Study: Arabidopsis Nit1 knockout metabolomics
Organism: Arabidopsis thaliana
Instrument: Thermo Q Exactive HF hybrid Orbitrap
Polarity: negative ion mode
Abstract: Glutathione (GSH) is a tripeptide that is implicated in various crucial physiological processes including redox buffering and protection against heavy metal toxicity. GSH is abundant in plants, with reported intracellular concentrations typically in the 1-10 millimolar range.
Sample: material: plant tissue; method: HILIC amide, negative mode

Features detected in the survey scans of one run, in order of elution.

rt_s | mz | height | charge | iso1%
554 | 601.140 | 3.9e5 | 1 | 25
555 | 314.906 | 1.2e6 | - | -
555 | 412.883 | 9.6e5 | - | -
555 | 301.020 | 8.1e5 | 1 | 13
555 | 308.099 | 1.7e6 | 1 | 13
555 | 406.076 | 9.5e5 | 1 | 14
555 | 261.073 | 2.9e5 | - | -
556 | 140.982 | 4.6e5 | - | -
557 | 300.049 | 1.3e6 | - | -
557 | 398.026 | 9.0e5 | 1 | 8
557 | 293.045 | 8.0e5 | - | -
557 | 196.894 | 5.5e5 | - | -
557 | 263.041 | 4.1e5 | - | -
558 | 276.989 | 1.3e6 | 1 | 6
558 | 203.067 | 3.8e5 | - | -
559 | 101.023 | 1.2e6 | - | -
559 | 252.039 | 5.0e5 | - | -
559 | 275.089 | 2.8e5 | 1 | 7
559 | 128.034 | 2.1e6 | - | -
559 | 235.046 | 4.4e5 | 1 | 6
559 | 273.026 | 4.2e5 | 1 | 13
559 | 263.018 | 3.0e5 | - | -
559 | 87.007 | 3.0e5 | - | -
559 | 225.004 | 3.0e5 | 1 | 13
559 | 209.030 | 2.8e5 | - | -
560 | 159.964 | 9.4e5 | - | -
560 | 154.974 | 1.2e6 | - | -
560 | 96.959 | 5.2e5 | - | -
560 | 386.034 | 2.7e5 | - | -
561 | 112.985 | 3.9e5 | - | -
562 | 341.109 | 2.9e6 | 1 | 13
562 | 537.063 | 6.6e5 | 1 | 14
562 | 404.105 | 2.5e6 | 1 | 14
562 | 101.023 | 1.2e6 | - | -
562 | 231.932 | 6.6e5 | - | -
562 | 111.008 | 2.7e5 | - | -
563 | 115.003 | 1.8e6 | - | -
563 | 134.017 | 1.3e6 | - | -
563 | 401.105 | 2.6e5 | - | -
564 | 149.045 | 1.5e6 | - | -
564 | 271.082 | 1.1e6 | 1 | 6
564 | 584.324 | 1.0e6 | 1 | 21
564 | 619.306 | 6.8e5 | - | -
564 | 567.334 | 6.1e5 | 1 | 21
564 | 445.193 | 5.7e5 | - | -
564 | 695.441 | 3.1e5 | - | -
564 | 498.147 | 3.1e5 | 1 | 13
564 | 347.216 | 2.7e6 | 1 | 12
564 | 174.101 | 1.3e6 | - | -
564 | 521.328 | 1.2e6 | 1 | 25
564 | 156.077 | 9.3e5 | 1 | 3
564 | 393.222 | 3.8e5 | 1 | 9
564 | 410.212 | 3.8e5 | 1 | 26
565 | 179.055 | 1.6e6 | 1 | 7
565 | 154.998 | 6.9e5 | - | -
565 | 163.060 | 5.2e5 | - | -
565 | 241.092 | 3.1e5 | - | -
565 | 236.100 | 1.2e6 | 1 | 7
565 | 209.066 | 7.7e5 | 1 | 9
565 | 253.057 | 4.4e5 | - | -
565 | 299.096 | 3.6e5 | - | -
565 | 105.018 | 3.4e5 | - | -
565 | 403.121 | 3.2e5 | - | -
565 | 607.247 | 2.7e5 | 1 | 15
566 | 91.002 | 2.1e6 | - | -
566 | 71.012 | 2.9e5 | - | -
566 | 357.000 | 3.4e5 | - | -
566 | 355.089 | 2.6e5 | - | -
567 | 115.003 | 1.9e6 | 1 | 5
567 | 241.012 | 1.1e6 | - | -
567 | 147.029 | 1.1e6 | 1 | 7
567 | 254.015 | 3.1e5 | 1 | 6
567 | 549.168 | 3.8e6 | 1 | 21
567 | 566.158 | 3.0e6 | 1 | 21
567 | 503.162 | 4.3e5 | 1 | 25
567 | 677.275 | 2.6e5 | 1 | 29
568 | 601.140 | 1.3e6 | 1 | 18
568 | 184.985 | 6.8e5 | - | -
568 | 231.932 | 6.3e5 | - | -
568 | 207.051 | 5.7e5 | - | -
568 | 273.038 | 6.4e5 | 1 | 7
569 | 135.029 | 1.8e6 | 1 | 5
569 | 89.023 | 4.9e5 | - | -
569 | 207.014 | 3.8e5 | - | -
569 | 111.008 | 3.4e5 | - | -
569 | 274.105 | 4.6e5 | - | -
569 | 176.935 | 3.4e5 | - | -
569 | 88.039 | 2.7e5 | - | -
569 | 145.097 | 1.7e6 | 1 | 6
569 | 194.946 | 6.7e5 | - | -
570 | 149.045 | 6.9e5 | - | -
570 | 334.126 | 2.7e5 | - | -
570 | 151.006 | 5.4e5 | - | -
571 | 159.964 | 4.8e5 | - | -
571 | 181.947 | 5.2e5 | - | -
571 | 247.057 | 2.7e5 | - | -
572 | 101.023 | 9.1e5 | - | -
572 | 78.958 | 5.0e5 | - | -
573 | 258.039 | 2.6e6 | 1 | 7
573 | 294.083 | 6.7e5 | 1 | 13
573 | 131.082 | 2.1e6 | 1 | 6
574 | 357.000 | 4.7e5 | - | -
574 | 352.997 | 2.7e5 | - | -
575 | 115.003 | 1.3e6 | - | -
575 | 151.006 | 6.3e5 | 1 | 5
576 | 289.033 | 1.6e6 | 1 | 9
576 | 151.006 | 5.4e5 | - | -
576 | 319.031 | 3.7e5 | - | -
576 | 325.078 | 3.1e5 | 1 | 12
577 | 422.088 | 3.2e5 | 1 | 18
579 | 115.003 | 1.3e6 | - | -
579 | 112.984 | 5.6e5 | - | -
579 | 404.105 | 2.5e6 | 1 | 14
579 | 128.034 | 2.0e6 | - | -
579 | 146.965 | 1.7e6 | - | -
579 | 221.030 | 1.3e6 | - | -
579 | 387.115 | 1.3e6 | 1 | 13
579 | 101.023 | 1.3e6 | - | -
579 | 341.109 | 5.0e5 | 1 | 14
579 | 175.024 | 4.7e5 | - | -
579 | 129.018 | 4.4e5 | - | -
579 | 439.087 | 4.2e5 | 1 | 17
579 | 223.046 | 4.2e5 | - | -
579 | 111.008 | 3.3e5 | - | -
580 | 149.045 | 5.7e5 | - | -
580 | 342.088 | 4.4e5 | - | -
580 | 96.959 | 2.8e5 | - | -
580 | 662.103 | 4.9e5 | 1 | 21
580 | 540.054 | 2.9e5 | 1 | 15
580 | 203.019 | 2.6e5 | - | -
581 | 134.017 | 5.4e5 | - | -
583 | 78.958 | 3.0e5 | - | -
583 | 96.968 | 2.0e6 | - | -
583 | 357.000 | 8.2e5 | - | -
583 | 615.119 | 7.9e5 | 1 | 21
583 | 322.018 | 7.8e5 | 1 | 7
583 | 356.990 | 5.1e5 | 1 | 9
583 | 399.046 | 3.4e5 | - | -
583 | 541.035 | 3.0e5 | 1 | 18
584 | 355.089 | 1.8e6 | 1 | 14
584 | 301.020 | 3.4e5 | 1 | 18
584 | 500.102 | 3.0e5 | 1 | 22
584 | 112.937 | 6.8e5 | - | -
585 | 593.090 | 1.7e6 | 1 | 20
585 | 667.127 | 1.8e6 | 1 | 22
585 | 83.265 | 3.0e5 | - | -
585 | 431.026 | 2.9e5 | - | -
586 | 447.004 | 1.7e6 | 1 | 10
586 | 372.967 | 4.5e5 | 1 | 8
586 | 114.932 | 1.6e6 | - | -
586 | 334.975 | 7.3e5 | 1 | 8
586 | 308.996 | 3.5e5 | - | -
586 | 113.935 | 2.7e5 | - | -
586 | 418.037 | 2.6e5 | - | -
587 | 134.017 | 7.7e5 | - | -
589 | 269.055 | 1.5e6 | 1 | 7
589 | 192.022 | 5.5e5 | - | -
589 | 129.018 | 4.2e5 | - | -
589 | 89.023 | 3.8e5 | - | -
589 | 261.073 | 5.7e5 | - | -
589 | 606.076 | 8.4e5 | 1 | 20
590 | 146.965 | 2.3e6 | - | -
590 | 181.947 | 2.9e5 | - | -
590 | 217.992 | 2.6e5 | - | -
591 | 128.034 | 2.0e6 | - | -
591 | 209.030 | 1.4e6 | 1 | 6
591 | 147.029 | 7.4e5 | - | -
591 | 289.116 | 6.1e5 | - | -
591 | 302.136 | 2.7e5 | - | -
591 | 112.936 | 9.1e5 | - | -
591 | 318.998 | 7.2e5 | - | -
591 | 181.937 | 5.9e5 | - | -
591 | 306.998 | 3.2e5 | - | -
591 | 293.019 | 3.1e5 | - | -
592 | 194.180 | 2.9e5 | - | -
593 | 176.916 | 3.0e6 | - | -
593 | 97.958 | 2.4e6 | - | -
593 | 96.697 | 4.3e5 | - | -
593 | 97.222 | 4.2e5 | - | -
593 | 259.840 | 3.4e5 | - | -
593 | 95.803 | 3.4e5 | - | -
593 | 195.926 | 3.4e6 | - | -
593 | 79.956 | 5.3e5 | - | -
593 | 198.918 | 4.9e5 | - | -
593 | 198.927 | 4.5e5 | - | -
593 | 218.905 | 4.2e5 | - | -
593 | 178.912 | 3.2e5 | - | -
593 | 98.136 | 3.2e5 | - | -
593 | 232.883 | 4.7e5 | - | -
594 | 91.002 | 2.1e6 | - | -
594 | 330.842 | 3.2e5 | - | -
594 | 535.037 | 2.6e5 | - | -
595 | 336.859 | 7.9e5 | - | -
595 | 314.877 | 6.8e5 | - | -
596 | 115.002 | 5.4e5 | - | -
597 | 147.029 | 4.1e5 | - | -
597 | 181.937 | 2.6e5 | - | -
597 | 165.040 | 3.6e6 | 1 | 5
597 | 195.050 | 1.2e6 | 1 | 6
597 | 318.998 | 7.6e5 | - | -
597 | 209.030 | 4.1e5 | - | -
597 | 221.030 | 4.1e5 | - | -
597 | 306.998 | 3.9e5 | - | -
597 | 282.953 | 3.8e5 | - | -
597 | 293.019 | 3.5e5 | - | -
597 | 149.045 | 3.5e5 | - | -
597 | 135.029 | 2.9e5 | - | -
597 | 261.073 | 2.7e5 | - | -
598 | 191.019 | 2.9e6 | 1 | 6
598 | 275.041 | 6.2e5 | - | -
598 | 359.041 | 5.4e5 | - | -
598 | 259.013 | 3.3e5 | - | -
598 | 175.024 | 3.3e5 | - | -
598 | 247.046 | 2.8e5 | - | -
598 | 319.031 | 2.5e5 | - | -
598 | 130.983 | 5.1e5 | - | -
599 | 259.023 | 4.1e5 | 1 | 8
600 | 175.968 | 2.7e6 | 1 | 13
600 | 114.988 | 2.3e6 | 1 | 3
600 | 130.983 | 1.1e6 | 1 | 4
600 | 418.043 | 4.9e5 | - | -
600 | 386.940 | 3.2e5 | 1 | 42
600 | 100.932 | 3.1e5 | - | -
600 | 115.988 | 2.6e5 | 1 | 7
600 | 306.939 | 3.6e6 | 1 | 28
600 | 289.949 | 3.5e6 | 1 | 26
600 | 302.136 | 2.4e6 | 1 | 13
600 | 272.959 | 2.3e6 | 1 | 30
600 | 96.968 | 8.4e5 | - | -
600 | 324.105 | 4.0e5 | 1 | 20
600 | 284.125 | 3.3e5 | 1 | 13
600 | 165.939 | 2.9e5 | 1 | 14
600 | 148.968 | 2.8e5 | 1 | 12
602 | 182.929 | 5.6e5 | 1 | 13
602 | 101.023 | 1.1e6 | - | -
603 | 128.034 | 1.7e6 | - | -
603 | 96.968 | 8.1e5 | - | -
603 | 165.040 | 5.2e5 | - | -
603 | 213.883 | 3.8e5 | - | -
603 | 197.852 | 2.5e5 | - | -
603 | 240.902 | 5.4e5 | - | -
603 | 245.895 | 3.4e5 | - | -
604 | 214.880 | 1.2e6 | 1 | 13
604 | 243.899 | 8.5e5 | - | -
604 | 187.860 | 6.4e5 | - | -
604 | 189.857 | 3.8e5 | 1 | 8
606 | 128.034 | 1.6e6 | - | -
606 | 133.013 | 3.8e6 | 1 | 5
606 | 165.040 | 2.3e6 | 1 | 6
606 | 611.146 | 1.4e6 | 1 | 23
606 | 195.050 | 1.2e6 | 1 | 8
606 | 191.019 | 1.2e6 | 1 | 7
606 | 275.041 | 4.8e5 | 1 | 13
606 | 254.015 | 4.6e5 | 1 | 7
606 | 115.003 | 3.1e5 | - | -
606 | 175.024 | 2.9e5 | - | -
606 | 147.029 | 2.7e5 | 1 | 7
606 | 209.030 | 2.7e5 | - | -
607 | 128.034 | 1.6e6 | - | -
609 | 96.968 | 7.9e5 | - | -
612 | 128.034 | 1.8e6 | - | -
612 | 133.013 | 3.6e6 | - | -
612 | 132.029 | 2.9e5 | - | -
613 | 184.985 | 3.0e5 | - | -
613 | 96.968 | 7.5e5 | - | -
613 | 112.984 | 5.5e5 | - | -
613 | 89.023 | 2.8e5 | - | -
614 | 96.959 | 6.9e5 | - | -
615 | 128.034 | 1.7e6 | - | -
616 | 133.013 | 3.4e6 | - | -
617 | 96.968 | 7.1e5 | - | -
618 | 243.899 | 1.2e6 | - | -
618 | 245.895 | 5.4e5 | - | -
618 | 96.959 | 4.2e5 | - | -
620 | 96.968 | 6.4e5 | - | -
620 | 112.984 | 5.1e5 | - | -
621 | 213.883 | 5.6e5 | - | -
624 | 338.894 | 3.2e5 | - | -
624 | 208.936 | 1.1e6 | - | -
624 | 304.914 | 5.4e5 | 1 | 6
625 | 191.946 | 1.0e6 | 1 | 3
625 | 321.904 | 4.5e5 | - | -
625 | 197.889 | 2.6e5 | - | -
625 | 112.984 | 5.3e5 | - | -
625 | 146.961 | 2.9e5 | - | -
626 | 128.034 | 1.7e6 | - | -
626 | 96.968 | 6.0e5 | - | -
626 | 160.841 | 3.7e5 | - | -
626 | 168.835 | 3.6e5 | - | -
626 | 162.838 | 3.5e5 | - | -
630 | 170.832 | 5.4e5 | - | -
630 | 191.855 | 3.2e5 | - | -
630 | 172.829 | 2.6e5 | 1 | 14
632 | 128.034 | 1.6e6 | - | -
633 | 96.969 | 5.1e5 | - | -
633 | 112.985 | 4.8e5 | - | -
635 | 128.034 | 1.6e6 | - | -
635 | 141.867 | 3.6e5 | - | -
635 | 187.860 | 3.1e6 | - | -
635 | 189.857 | 1.9e6 | 1 | 4
635 | 215.880 | 2.7e5 | - | -
637 | 240.902 | 9.0e5 | - | -
641 | 112.984 | 5.5e5 | - | -
643 | 197.852 | 1.6e6 | - | -
643 | 199.849 | 7.9e5 | 1 | 10
643 | 195.855 | 1.4e6 | - | -
643 | 168.886 | 1.1e6 | - | -
645 | 96.968 | 5.0e5 | - | -
646 | 133.013 | 6.5e5 | - | -
647 | 96.968 | 5.1e5 | - | -
654 | 112.984 | 5.6e5 | - | -
654 | 133.013 | 8.3e5 | - | -
655 | 128.034 | 1.7e6 | - | -
655 | 101.023 | 1.3e6 | - | -
656 | 168.886 | 1.1e6 | - | -
658 | 224.909 | 5.6e5 | - | -
659 | 191.019 | 1.9e6 | 1 | 7
659 | 133.013 | 1.0e6 | - | -
660 | 96.968 | 5.1e5 | - | -
663 | 128.034 | 1.6e6 | - | -
664 | 222.874 | 5.8e5 | - | -
664 | 112.984 | 5.6e5 | - | -
667 | 128.034 | 1.5e6 | - | -
667 | 96.968 | 5.0e5 | - | -
670 | 112.984 | 5.4e5 | - | -
670 | 224.871 | 5.0e5 | - | -
672 | 112.984 | 5.7e5 | - | -
675 | 96.968 | 4.9e5 | - | -
679 | 96.968 | 4.8e5 | - | -
680 | 128.034 | 1.5e6 | - | -
682 | 112.984 | 5.8e5 | - | -
685 | 128.034 | 1.5e6 | - | -
689 | 128.034 | 1.6e6 | - | -
689 | 96.969 | 4.5e5 | - | -
690 | 112.984 | 5.8e5 | - | -
690 | 190.928 | 5.4e5 | - | -
692 | 146.938 | 4.8e5 | - | -
692 | 128.034 | 1.5e6 | - | -
692 | 112.984 | 5.8e5 | - | -
693 | 213.916 | 2.9e5 | - | -
695 | 146.938 | 4.7e5 | - | -
695 | 96.968 | 4.5e5 | - | -
697 | 132.867 | 2.6e5 | - | -
699 | 128.034 | 1.4e6 | - | -
701 | 133.013 | 5.6e5 | - | -
702 | 180.973 | 9.7e5 | - | -
702 | 178.977 | 6.8e5 | - | -
703 | 206.972 | 5.0e5 | 1 | 5
704 | 216.877 | 3.7e6 | - | -
704 | 239.904 | 1.4e6 | - | -
704 | 112.984 | 5.8e5 | 1 | 2
704 | 186.897 | 3.5e5 | - | -
704 | 170.883 | 4.9e5 | - | -
705 | 154.973 | 3.1e5 | - | -
706 | 195.905 | 2.9e6 | - | -
706 | 128.034 | 1.6e6 | - | -
706 | 168.886 | 1.6e6 | - | -
706 | 212.884 | 7.5e5 | - | -
706 | 242.899 | 4.1e5 | - | -
706 | 103.919 | 3.3e5 | - | -
706 | 132.867 | 2.9e5 | - | -
708 | 146.938 | 4.3e5 | - | -
708 | 122.893 | 3.5e5 | - | -
709 | 101.023 | 1.1e6 | - | -
711 | 112.984 | 5.6e5 | - | -
712 | 96.968 | 4.0e5 | - | -
713 | 128.034 | 1.6e6 | - | -
713 | 133.013 | 6.5e5 | - | -
713 | 96.968 | 3.6e5 | - | -
718 | 141.867 | 2.8e5 | - | -
718 | 112.984 | 5.3e5 | - | -
720 | 128.034 | 1.5e6 | - | -
723 | 133.013 | 7.1e5 | - | -
727 | 112.984 | 5.7e5 | - | -
728 | 128.034 | 1.6e6 | - | -
729 | 101.023 | 1.0e6 | - | -
729 | 133.013 | 7.5e5 | - | -
731 | 96.968 | 3.1e5 | - | -
732 | 112.985 | 5.5e5 | - | -
734 | 141.867 | 2.6e5 | - | -
736 | 128.034 | 1.6e6 | - | -
736 | 132.867 | 2.6e5 | - | -
737 | 89.023 | 2.6e5 | - | -
741 | 112.985 | 5.1e5 | - | -
743 | 141.867 | 2.8e5 | - | -
744 | 128.034 | 1.7e6 | - | -
746 | 101.023 | 7.8e5 | - | -
747 | 112.984 | 6.0e5 | - | -
748 | 128.034 | 1.6e6 | - | -
748 | 101.023 | 9.4e5 | - | -
748 | 133.013 | 8.1e5 | - | -
753 | 101.023 | 6.2e5 | - | -
755 | 112.984 | 5.5e5 | - | -
757 | 128.034 | 1.5e6 | - | -
760 | 101.023 | 9.1e5 | - | -
760 | 133.013 | 8.4e5 | - | -
762 | 128.034 | 1.5e6 | - | -
765 | 112.984 | 5.5e5 | - | -
767 | 128.034 | 1.7e6 | - | -
770 | 112.984 | 5.5e5 | - | -
